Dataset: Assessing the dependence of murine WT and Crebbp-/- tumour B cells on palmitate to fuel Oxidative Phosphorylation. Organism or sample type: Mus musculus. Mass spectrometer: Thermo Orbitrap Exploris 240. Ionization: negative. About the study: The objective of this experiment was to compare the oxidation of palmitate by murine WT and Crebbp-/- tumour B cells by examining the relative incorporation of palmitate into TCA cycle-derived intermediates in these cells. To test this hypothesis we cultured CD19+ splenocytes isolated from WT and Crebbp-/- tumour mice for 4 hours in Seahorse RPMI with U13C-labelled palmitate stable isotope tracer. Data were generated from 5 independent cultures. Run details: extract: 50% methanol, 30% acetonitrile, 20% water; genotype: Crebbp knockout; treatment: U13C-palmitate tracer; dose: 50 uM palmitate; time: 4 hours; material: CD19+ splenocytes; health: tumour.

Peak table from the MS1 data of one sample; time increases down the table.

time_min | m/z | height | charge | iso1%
15.21 | 760.095 | 3.1e5 | - | -
15.21 | 246.898 | 2.5e5 | - | -
15.21 | 732.427 | 2.4e5 | - | -
15.21 | 180.926 | 2.4e5 | - | -
15.21 | 226.929 | 2.4e5 | - | -
15.21 | 548.828 | 2.2e5 | - | -
15.21 | 803.070 | 1.9e5 | - | -
15.21 | 364.873 | 1.7e5 | - | -
15.21 | 789.780 | 1.6e5 | - | -
15.21 | 602.307 | 1.6e5 | - | -
15.21 | 228.919 | 1.4e5 | - | -
15.21 | 332.901 | 1.1e5 | - | -
15.21 | 290.029 | 1.1e5 | - | -
15.23 | 315.402 | 2.5e5 | - | -
15.23 | 792.741 | 2.0e5 | - | -
15.23 | 652.815 | 1.7e5 | - | -
15.23 | 661.449 | 1.6e5 | - | -
15.23 | 522.863 | 1.4e5 | - | -
15.23 | 326.930 | 1.4e5 | - | -
15.23 | 697.106 | 1.3e5 | - | -
15.23 | 803.245 | 1.2e5 | - | -
15.23 | 372.893 | 1.2e5 | - | -
15.23 | 718.740 | 1.1e5 | - | -
15.24 | 122.969 | 5.7e5 | - | -
15.24 | 686.777 | 2.5e5 | - | -
15.24 | 860.381 | 2.1e5 | - | -
15.24 | 122.972 | 1.7e5 | - | -
15.24 | 397.859 | 1.6e5 | - | -
15.24 | 180.958 | 1.0e5 | - | -
15.24 | 736.797 | 8.9e4 | - | -
15.24 | 147.963 | 8.6e4 | - | -
15.24 | 165.058 | 8.1e4 | - | -
15.24 | 538.820 | 8.0e4 | - | -
15.26 | 838.056 | 5.1e5 | - | -
15.26 | 181.009 | 2.0e5 | - | -
15.26 | 730.785 | 1.9e5 | - | -
15.26 | 845.392 | 1.7e5 | - | -
15.26 | 311.891 | 1.5e5 | - | -
15.26 | 860.715 | 1.5e5 | - | -
15.27 | 789.404 | 6.9e5 | - | -
